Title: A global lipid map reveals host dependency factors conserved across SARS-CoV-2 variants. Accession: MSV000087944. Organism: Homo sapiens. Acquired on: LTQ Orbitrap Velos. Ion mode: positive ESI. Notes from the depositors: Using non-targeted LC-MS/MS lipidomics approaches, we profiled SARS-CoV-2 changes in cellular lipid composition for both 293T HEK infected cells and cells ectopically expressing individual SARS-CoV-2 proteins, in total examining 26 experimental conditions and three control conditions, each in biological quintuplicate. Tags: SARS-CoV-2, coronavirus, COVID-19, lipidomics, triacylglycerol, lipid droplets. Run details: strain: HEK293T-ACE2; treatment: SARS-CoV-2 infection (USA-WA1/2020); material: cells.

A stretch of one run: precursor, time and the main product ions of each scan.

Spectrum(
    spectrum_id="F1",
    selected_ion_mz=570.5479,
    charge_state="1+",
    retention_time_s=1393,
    MZ=np.array([121.0568,123.0262,125.1062,135.0266,136.0969,137.1401,149.1555,151.1167,157.1369,158.1379,163.1795,165.1973,172.1141,177.1586,207.2537,223.2509,225.1234,253.2708,270.2445,271.2787,272.2561,272.9333,281.3184,283.1752,299.2268,309.1813,310.3002,327.2884,328.2368,371.1840,401.2373,496.4726,514.6065,551.6486,552.5709,553.4811]),
    i=np.array([5,6,2,10,2,6,10,5,1,5,3,2,5,1,5,2,57,3,1,5,100,3,1,3,36,1,2,2,17,7,1,12,2,9,32,2])
)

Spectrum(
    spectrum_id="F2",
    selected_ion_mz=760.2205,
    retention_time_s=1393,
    MZ=np.array([149.0453,151.0417,167.0561,184.0741,221.0852,222.0856,223.0828,225.0437,226.0441,227.0407,239.0959,240.0966,241.0933,281.0522,282.0529,283.0500,299.0629,300.0630,301.0604,341.0177,342.0185,343.0177,355.0711,356.0717,357.0689,359.0297,360.0300,361.0274,415.0378,416.0386,417.0360,429.0902,430.0914,431.0885,503.1104,505.1081]),
    i=np.array([59,9,27,84,34,9,9,33,10,10,36,9,9,40,19,26,100,45,53,23,12,18,44,21,34,53,30,47,38,29,52,19,16,32,7,15])
)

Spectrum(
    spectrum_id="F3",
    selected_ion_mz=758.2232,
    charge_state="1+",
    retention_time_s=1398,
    MZ=np.array([91.0577,147.0662,149.0455,167.0563,184.0745,207.0328,221.0854,223.0649,225.0440,227.0231,239.0961,267.0000,281.0523,285.0109,295.1037,299.0631,313.1151,326.9665,341.0193,344.9780,355.0715,359.0301,367.3220,368.3254,400.9874,415.0384,418.9959,429.0906,460.9544,475.0053,503.1100,549.0210]),
    i=np.array([8,4,53,24,5,3,27,3,30,1,27,2,40,13,3,100,1,3,25,17,42,73,1,2,4,48,3,19,2,7,5,1])
)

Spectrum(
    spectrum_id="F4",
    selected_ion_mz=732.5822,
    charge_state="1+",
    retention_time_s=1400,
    MZ=np.array([295.3670,339.2628,340.2698,341.2628,364.2021,365.2750,366.3335,368.3566,369.3660,391.6990,392.3268,393.2975,394.2754,591.5213,713.8950,714.6120]),
    i=np.array([2,17,29,16,2,4,1,1,1,4,62,100,64,3,5,33])
)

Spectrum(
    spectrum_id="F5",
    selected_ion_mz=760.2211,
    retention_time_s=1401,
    MZ=np.array([149.0454,151.0420,167.0563,184.0740,221.0851,222.0854,223.0812,225.0438,227.0409,239.0958,240.0958,281.0521,282.0520,283.0496,299.0627,300.0632,301.0601,341.0189,342.0191,343.0170,344.9773,355.0710,356.0716,357.0693,359.0298,360.0300,361.0276,415.0378,416.0390,417.0363,429.0890,430.0912,431.0877,477.0030,503.1078,505.1062]),
    i=np.array([35,5,16,100,20,7,6,20,6,23,6,25,11,12,68,28,35,13,8,9,6,24,14,21,35,17,29,20,15,33,14,12,23,5,5,11])
)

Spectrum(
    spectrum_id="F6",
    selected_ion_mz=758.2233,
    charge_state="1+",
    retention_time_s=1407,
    MZ=np.array([91.0575,147.0663,149.0453,167.0560,184.0741,207.0332,221.0851,223.0639,225.0437,239.0958,267.0011,281.0520,285.0108,295.1031,299.0628,313.1154,324.9872,326.9662,341.0188,344.9773,355.0710,359.0296,365.3058,366.3095,367.3214,368.3261,373.0815,393.3374,394.3415,400.9839,415.0381,418.9942,429.0901,460.9518,475.0044,503.1108]),
    i=np.array([8,4,56,23,3,1,32,4,32,26,1,42,14,3,100,1,1,3,28,15,44,75,2,4,1,2,1,1,2,3,52,2,18,2,7,4])
)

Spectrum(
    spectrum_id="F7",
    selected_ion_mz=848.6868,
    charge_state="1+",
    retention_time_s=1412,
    MZ=np.array([184.1075,245.9814,311.3478,518.5640,524.4059,526.0950,534.4250,535.5914,552.4518,561.6742,564.6063,589.5439,631.7001,635.2036,659.7617,662.7087,663.7344,678.5142,692.5507,707.5760,708.4471,750.8593,788.5482,789.7656,790.5674,809.7147,815.9132,819.1973,831.5145,839.3071,848.6799]),
    i=np.array([17,1,2,5,6,2,2,2,1,3,1,2,1,1,1,2,3,3,4,100,6,1,2,2,4,2,1,4,8,3,33])
)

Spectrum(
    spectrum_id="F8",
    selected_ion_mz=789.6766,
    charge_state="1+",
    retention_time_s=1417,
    MZ=np.array([184.0251,185.0266,186.0940,770.0466,770.7499,771.7141]),
    i=np.array([100,27,10,1,5,21])
)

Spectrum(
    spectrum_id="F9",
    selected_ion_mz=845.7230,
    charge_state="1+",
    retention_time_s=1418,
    MZ=np.array([93.1116,136.8938,181.1721,184.0739,185.0778,186.0786,253.3163,337.7860,382.3987,411.6696,437.0506,465.1505,475.6768,502.4445,509.2115,514.2594,529.5572,604.4775,817.3486]),
    i=np.array([3,2,3,100,30,16,3,3,3,3,3,3,3,3,4,3,3,3,4])
)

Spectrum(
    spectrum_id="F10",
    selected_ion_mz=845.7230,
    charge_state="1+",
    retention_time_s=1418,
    MZ=np.array([184.0542,185.0384,186.0362,229.9460,268.0984,435.3625,515.2877,579.2863,587.4564,607.3469,630.7689,631.6863,635.1868,658.0891,660.7114,662.1031,704.6834,761.4043,800.9235,816.3388,825.6858,827.7921,836.9075]),
    i=np.array([100,30,13,2,9,2,10,2,6,4,2,3,8,4,15,2,6,3,4,44,7,6,29])
)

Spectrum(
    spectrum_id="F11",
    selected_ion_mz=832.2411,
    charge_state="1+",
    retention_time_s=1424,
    MZ=np.array([91.0576,147.0661,149.0455,167.0562,184.0739,207.0332,221.0853,223.0647,225.0439,239.0961,267.0004,281.0522,285.0109,295.1042,299.0630,326.9674,339.0421,341.0191,344.9781,355.0715,359.0299,373.0825,400.9857,415.0386,418.9971,429.0908,460.9524,475.0053,489.0573,503.1117,612.6102,630.6190]),
    i=np.array([1,2,34,15,8,2,32,2,22,33,4,25,27,2,58,3,1,13,12,100,33,2,9,24,8,6,2,1,2,1,2,1])
)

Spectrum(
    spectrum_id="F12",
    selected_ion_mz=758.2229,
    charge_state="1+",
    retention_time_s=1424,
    MZ=np.array([91.0575,130.9047,147.0660,149.0453,157.9767,167.0561,184.0749,207.0331,221.0852,223.0644,225.0439,239.0960,267.0003,281.0292,281.0520,285.0115,295.1041,299.0628,299.0946,326.9672,341.0190,344.9779,355.0712,359.0298,375.2904,382.2900,389.9666,400.9857,415.0379,418.9969,429.0906,475.0044,503.1100,585.3666,622.7189,662.6036]),
    i=np.array([9,1,2,58,1,23,4,2,28,4,34,29,2,1,41,13,3,100,1,5,26,20,41,83,1,1,1,4,49,4,13,7,2,1,1,1])
)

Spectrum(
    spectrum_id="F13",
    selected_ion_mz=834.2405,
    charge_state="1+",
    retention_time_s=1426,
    MZ=np.array([149.0454,151.0421,167.0559,221.0853,222.0858,223.0816,225.0438,226.0440,227.0408,239.0959,240.0966,241.0936,281.0521,282.0526,283.0504,285.0104,286.0105,287.0082,299.0628,300.0636,301.0606,341.0190,343.0179,344.9780,346.9749,355.0712,356.0715,357.0693,359.0300,360.0307,361.0273,402.9838,415.0389,416.0374,417.0365,420.9961]),
    i=np.array([49,8,24,47,13,11,33,8,7,47,16,10,29,9,12,27,11,11,68,24,26,12,9,10,8,100,50,74,29,17,22,7,18,14,23,7])
)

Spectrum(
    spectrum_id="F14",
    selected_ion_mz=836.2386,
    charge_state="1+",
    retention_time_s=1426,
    MZ=np.array([146.9824,149.0456,150.0447,151.0423,167.0564,221.0851,222.0858,223.0822,225.0439,227.0410,239.0962,240.0973,241.0934,281.0526,282.0530,283.0497,285.0104,287.0082,299.0631,300.0634,301.0605,302.0617,343.0162,355.0705,356.0717,357.0695,358.0687,359.0675,360.0305,361.0277,362.0291,417.0355,652.6025,653.6053,776.5956,777.5919]),
    i=np.array([14,14,4,6,7,12,4,7,9,5,12,5,9,8,4,6,6,8,14,9,16,4,4,18,16,30,11,8,4,10,5,8,100,11,45,5])
)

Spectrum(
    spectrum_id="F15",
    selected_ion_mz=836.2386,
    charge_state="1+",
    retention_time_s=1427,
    MZ=np.array([221.0052,266.9785,267.9716,268.9673,271.0115,281.0147,282.0281,283.0021,284.0201,285.0392,343.0782,355.0400,356.0652,357.0396,358.0453,359.1053,417.0485,429.2231,430.0711,431.0503,432.1709,433.1321,504.1929,505.0898,506.1237,507.0523,581.1468,652.5944,653.5612,776.5741,777.6060,819.0662]),
    i=np.array([2,4,2,4,1,7,5,10,3,2,2,19,19,37,15,13,2,1,3,6,1,2,2,6,3,3,1,4,2,100,42,2])
)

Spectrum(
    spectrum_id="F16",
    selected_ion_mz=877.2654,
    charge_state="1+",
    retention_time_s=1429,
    MZ=np.array([184.1601,184.9673,193.1277,283.3079,429.9277,603.5148,610.0106,694.5080,735.5516,736.7293,816.6288,817.6880,818.5544,831.5703,845.7330,848.4567,853.5305]),
    i=np.array([34,5,5,3,4,7,5,6,100,95,6,3,22,4,2,2,4])
)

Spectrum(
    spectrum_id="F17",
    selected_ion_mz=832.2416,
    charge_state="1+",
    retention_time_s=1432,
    MZ=np.array([147.0656,149.0454,167.0562,184.0741,207.0321,221.0853,223.0644,225.0439,239.0959,267.0000,281.0522,285.0109,295.1049,299.0630,326.9673,341.0190,344.9781,355.0713,359.0298,373.0814,400.9863,415.0383,418.9969,429.0901,460.9534,475.0061,489.0576]),
    i=np.array([2,29,13,8,1,33,1,20,30,3,21,23,2,54,2,11,9,100,30,3,7,24,7,7,2,2,3])
)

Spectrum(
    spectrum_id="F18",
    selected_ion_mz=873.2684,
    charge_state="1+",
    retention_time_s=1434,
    MZ=np.array([184.0314,269.0146,309.1997,504.3796,554.4319,574.5473,585.3162,592.5464,616.3383,633.5793,676.4236,681.7560,687.6593,689.6637,709.8060,711.6937,731.6611,732.7238,749.7975,767.6830,795.6201,796.5632,813.5985,814.5880,828.9136,829.5966,830.6624,855.7151]),
    i=np.array([7,7,7,9,16,6,3,9,32,10,6,9,21,23,6,4,100,21,31,8,3,19,37,41,17,53,29,50])
)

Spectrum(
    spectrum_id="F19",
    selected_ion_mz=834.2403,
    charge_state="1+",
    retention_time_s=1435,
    MZ=np.array([149.0454,167.0560,184.0740,221.0850,222.0868,223.0813,225.0435,226.0440,239.0958,240.0961,241.0938,281.0520,282.0531,283.0493,285.0101,286.0105,287.0085,299.0627,300.0630,301.0600,341.0172,343.0175,344.9769,346.9759,355.0711,356.0713,357.0693,359.0295,360.0303,361.0269,400.9877,415.0385,416.0388,417.0358,420.9942,632.6348]),
    i=np.array([49,21,9,46,9,12,29,7,44,12,13,25,13,12,30,11,9,69,25,29,9,8,13,8,100,55,70,28,13,21,7,19,12,21,9,18])
)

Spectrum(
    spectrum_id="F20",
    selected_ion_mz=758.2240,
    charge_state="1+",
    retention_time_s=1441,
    MZ=np.array([91.0575,115.0494,147.0658,149.0454,167.0560,172.0772,178.1937,182.1639,184.0741,208.9811,209.0117,221.0852,223.0642,225.0441,239.0961,281.0519,285.0109,289.2451,299.0628,326.9646,341.0185,344.9779,355.0714,359.0297,385.2589,400.9861,415.0383,418.9968,429.0926,460.9475,475.0079,503.1079,522.6093,564.1487,572.7238,629.9999]),
    i=np.array([9,1,5,57,24,2,1,1,11,1,2,33,3,32,30,41,15,2,100,3,32,23,42,77,1,3,45,1,14,2,8,3,1,2,1,1])
)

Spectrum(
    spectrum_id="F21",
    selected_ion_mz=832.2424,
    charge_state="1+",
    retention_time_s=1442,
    MZ=np.array([91.0577,125.0002,147.0662,149.0454,167.0561,184.0741,185.0778,186.0787,209.0117,221.0853,225.0439,227.0228,239.0960,267.0005,281.0521,285.0108,295.1052,299.0630,326.9657,341.0193,344.9778,355.0712,359.0298,373.0831,385.2751,400.9856,415.0385,418.9976,429.0903,460.9495,475.0062,489.0541,503.1096]),
    i=np.array([2,2,2,31,12,91,13,4,1,32,22,1,27,2,22,23,3,51,2,12,8,100,31,1,1,9,25,6,7,1,2,3,1])
)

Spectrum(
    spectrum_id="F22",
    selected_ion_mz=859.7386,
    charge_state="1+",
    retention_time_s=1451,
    MZ=np.array([183.8353,184.9908,186.0748,195.9099,474.1816,479.4606,542.3554,551.7128,566.1092,585.4341,587.4522,599.6785,601.3556,602.0179,604.2264,608.4352,615.3353,619.8596,648.7594,660.5993,673.4276,674.7602,676.4888,695.6140,800.6970,801.5836,803.5979,816.5366,817.5303,825.0758,829.6338,830.4560,837.7235,839.6510,841.5879,850.3627]),
    i=np.array([27,10,7,11,11,20,15,30,18,17,9,8,100,12,10,24,19,9,18,12,20,21,26,9,27,12,18,11,10,18,39,39,34,10,23,21])
)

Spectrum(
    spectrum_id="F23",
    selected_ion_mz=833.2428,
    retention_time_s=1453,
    MZ=np.array([104.1068,124.9996,149.0449,184.0740,185.0776,221.0848,222.0868,225.0430,239.0955,240.0953,281.0517,285.0089,299.0630,300.0628,341.0187,355.0713,356.0720,359.0287,360.0266,415.0378,416.0368]),
    i=np.array([2,1,2,100,12,3,1,2,3,1,2,1,5,2,1,11,9,2,2,2,2])
)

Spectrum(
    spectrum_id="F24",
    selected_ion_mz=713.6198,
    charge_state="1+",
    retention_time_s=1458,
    MZ=np.array([191.1214,199.0377,215.2011,266.1526,283.2503,284.1516,295.2143,311.1895,351.0374,381.0094,382.2473,390.4312,411.4538,412.4410,425.7425,427.3691,431.0632,433.4125,439.1600,453.4041,499.4941,524.6830,566.7501,571.5161,572.6864,589.5896,593.6332,609.5195,663.4265,674.1488,682.8411,694.7762,695.7875,698.2808]),
    i=np.array([10,14,18,16,18,7,28,15,18,47,37,51,19,59,22,15,37,35,39,30,8,18,20,24,28,27,100,15,6,32,22,15,77,71])
)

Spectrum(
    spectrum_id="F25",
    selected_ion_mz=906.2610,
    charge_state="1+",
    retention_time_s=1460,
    MZ=np.array([91.0575,147.0659,149.0453,167.0559,184.0740,207.0328,209.0117,221.0850,223.0641,225.0436,227.0230,239.0957,266.9997,281.0520,285.0107,295.1045,299.0626,313.1153,324.9882,326.9658,339.0399,341.0188,343.0002,344.9774,355.0710,359.0295,373.0814,400.9860,415.0379,418.9962,429.0901,460.9518,475.0055,489.0566]),
    i=np.array([2,3,41,18,1,2,2,47,3,43,2,46,3,23,28,4,56,2,2,2,1,33,2,9,100,91,3,13,20,11,34,1,6,3])
)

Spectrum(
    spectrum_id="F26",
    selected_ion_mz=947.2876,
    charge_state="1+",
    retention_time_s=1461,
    MZ=np.array([249.0683,297.2891,359.1680,646.7185,665.5171,758.0267,866.4821,883.9213,887.3865,911.0122,928.7119]),
    i=np.array([11,55,27,18,17,8,100,43,16,51,14])
)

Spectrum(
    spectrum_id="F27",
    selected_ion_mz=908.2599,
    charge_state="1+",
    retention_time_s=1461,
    MZ=np.array([149.0454,167.0562,221.0852,222.0858,223.0815,225.0438,226.0436,227.0407,239.0958,240.0969,241.0930,281.0519,282.0529,283.0509,285.0108,286.0112,287.0082,299.0628,300.0633,301.0604,341.0185,342.0199,343.0176,355.0712,356.0718,357.0692,359.0297,360.0301,361.0277,400.9853,415.0384,416.0375,417.0356,429.0901,430.0913,431.0883]),
    i=np.array([59,28,59,19,11,61,14,11,61,15,12,27,9,9,34,12,10,63,26,24,30,14,20,100,46,51,90,39,49,9,15,9,12,23,17,22])
)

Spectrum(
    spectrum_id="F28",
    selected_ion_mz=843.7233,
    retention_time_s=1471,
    MZ=np.array([183.9855,184.9829,186.0381,632.9688,753.1378,813.2810,814.3093,825.6998]),
    i=np.array([100,35,8,1,1,2,2,35])
)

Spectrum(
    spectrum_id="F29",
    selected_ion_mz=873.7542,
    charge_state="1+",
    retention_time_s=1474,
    MZ=np.array([109.0666,127.1359,128.9288,140.9838,176.8338,179.2190,184.0740,185.0766,186.0775,234.2005,284.9877,296.7643,317.8014,325.8939,401.4019,488.0949,503.5170,643.2605,765.6337,815.7153,818.2927,826.1362]),
    i=np.array([6,5,5,5,5,5,100,20,16,6,7,6,5,6,7,6,6,6,7,9,6,6])
)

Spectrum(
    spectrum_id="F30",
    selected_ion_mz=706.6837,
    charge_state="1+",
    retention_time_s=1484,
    MZ=np.array([184.0835,320.6602,453.4585,454.1606,579.3992,580.3692,581.5024,630.7142,647.2754,648.6562,649.4600,662.2201,679.4924,689.5141]),
    i=np.array([3,3,2,15,16,100,3,9,3,15,2,3,1,2])
)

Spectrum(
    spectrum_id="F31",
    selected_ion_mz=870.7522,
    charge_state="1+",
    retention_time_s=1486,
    MZ=np.array([184.0302,632.6987,650.5743,794.7079,795.4628,810.8657,812.5556]),
    i=np.array([8,16,6,100,1,2,47])
)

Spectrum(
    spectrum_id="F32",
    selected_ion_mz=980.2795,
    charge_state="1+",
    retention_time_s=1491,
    MZ=np.array([147.0664,149.0455,167.0564,207.0339,209.0130,221.0856,225.0439,239.0962,267.0018,273.8005,281.0530,283.0300,285.0109,295.1041,299.0630,324.9895,326.9704,341.0191,344.9772,355.0714,359.0299,400.9862,415.0386,418.9968,429.0903,460.9537,475.0062,480.0091,503.1115,539.8446,584.8112,599.8267,611.8221,725.4126,812.7516,813.9072]),
    i=np.array([3,56,25,4,2,56,52,55,4,2,38,2,29,7,96,2,3,35,12,79,100,12,41,7,23,2,8,2,4,2,2,2,2,2,2,2])
)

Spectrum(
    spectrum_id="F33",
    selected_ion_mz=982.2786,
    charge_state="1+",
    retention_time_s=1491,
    MZ=np.array([149.0457,167.0562,221.0854,222.0858,223.0824,225.0438,226.0437,239.0960,240.0957,241.0935,281.0515,282.0516,283.0504,285.0082,286.0112,299.0631,300.0641,301.0611,341.0198,342.0192,343.0151,344.9763,345.9778,355.0716,356.0718,357.0695,359.0305,360.0310,361.0272,415.0409,416.0406,417.0350,429.0883,430.0941,431.0868,477.0013]),
    i=np.array([77,24,52,17,12,59,11,57,12,14,36,19,14,23,13,100,29,28,26,16,12,12,10,67,28,30,75,32,37,21,14,19,14,9,13,12])
)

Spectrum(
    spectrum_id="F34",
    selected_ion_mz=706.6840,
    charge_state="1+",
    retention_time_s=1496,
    MZ=np.array([184.1167,200.2295,259.2484,266.1601,312.3384,321.2311,389.3350,453.2950,454.5201,468.4388,487.4358,576.7393,579.4669,580.3513,630.6826,645.0129,646.6013,670.3621,687.9852,688.8165,689.5763]),
    i=np.array([27,1,3,2,4,1,2,9,14,2,2,2,36,100,2,1,4,7,10,6,2])
)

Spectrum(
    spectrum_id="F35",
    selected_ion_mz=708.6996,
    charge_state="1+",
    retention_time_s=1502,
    MZ=np.array([184.1983,244.9334,262.1661,294.2322,409.1850,414.3066,452.4881,456.2729,548.5463,575.6942,603.5666,632.7484,650.6161,665.4356,678.6903,690.5880]),
    i=np.array([9,9,6,4,31,7,9,29,25,10,14,32,11,7,4,100])
)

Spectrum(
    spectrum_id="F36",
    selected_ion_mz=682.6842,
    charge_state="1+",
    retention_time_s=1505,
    MZ=np.array([264.2962,265.2648,282.1757,297.1891,298.2017,311.2019,329.2944,334.3763,341.3335,371.2779,383.3404,395.4491,409.3633,424.2343,425.4475,497.4581,547.0302,558.7115,568.4279,577.5958,579.4666,590.7744,591.5722,605.8113,608.3862,612.4929,618.3497,622.5282,623.3745,624.7099,648.5530,654.0572,663.9647,664.6959,665.7779,673.5579]),
    i=np.array([29,8,11,24,25,31,32,20,11,8,67,17,79,17,8,17,49,15,7,36,31,10,19,18,10,6,25,16,16,22,8,27,23,100,47,24])
)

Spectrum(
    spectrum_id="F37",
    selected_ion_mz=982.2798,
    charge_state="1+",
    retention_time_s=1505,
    MZ=np.array([221.0552,248.9169,249.9765,266.0510,266.9365,267.9420,268.9679,281.0198,281.9498,283.0122,325.0253,325.9585,327.0166,341.0482,342.0945,343.0118,355.0587,355.9688,357.0846,415.0912,415.9692,429.0185,430.0743,431.0925,491.0767,492.5675,503.0417,504.0393,505.0590,570.5157,615.4120,629.5637,887.6166,888.7640,923.6252,965.0728]),
    i=np.array([6,11,8,5,20,6,5,100,40,32,4,4,13,39,21,13,67,29,32,12,10,77,67,68,4,5,66,51,52,9,7,11,95,59,7,10])
)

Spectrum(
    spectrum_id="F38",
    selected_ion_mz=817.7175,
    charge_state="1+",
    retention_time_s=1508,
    MZ=np.array([183.9790,184.9117,632.7126,655.7913,675.6791,676.6935,694.6541,799.7354,801.3481]),
    i=np.array([93,4,2,2,7,100,1,11,1])
)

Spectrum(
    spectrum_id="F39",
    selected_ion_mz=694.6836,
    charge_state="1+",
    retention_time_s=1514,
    MZ=np.array([177.9160,268.3254,311.1307,354.3357,355.3766,368.1854,371.2402,392.2821,397.3347,419.4044,423.4163,446.2567,504.8607,528.4980,566.7138,568.2677,576.4185,580.5322,584.4214,589.6914,599.5389,600.5003,607.8338,618.7299,635.6307,636.6278,638.3693,640.1262,656.5977,658.5594,675.5036,676.5756,677.6818,684.2831,692.1105,694.6857]),
    i=np.array([7,11,4,4,4,18,9,20,8,7,7,11,5,7,15,6,11,10,19,23,7,23,5,66,17,100,5,14,10,20,8,62,6,4,8,35])
)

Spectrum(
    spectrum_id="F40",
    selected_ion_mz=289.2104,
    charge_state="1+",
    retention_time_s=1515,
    MZ=np.array([106.0972,149.1510,155.1655,159.1207,163.0998,173.2138,197.0288,211.2320,229.0417,230.1230,230.9241,245.1982,247.1766,253.2788,254.1393,261.2650,270.7240,285.0502]),
    i=np.array([7,15,74,86,13,21,31,14,20,22,100,18,31,44,41,14,93,19])
)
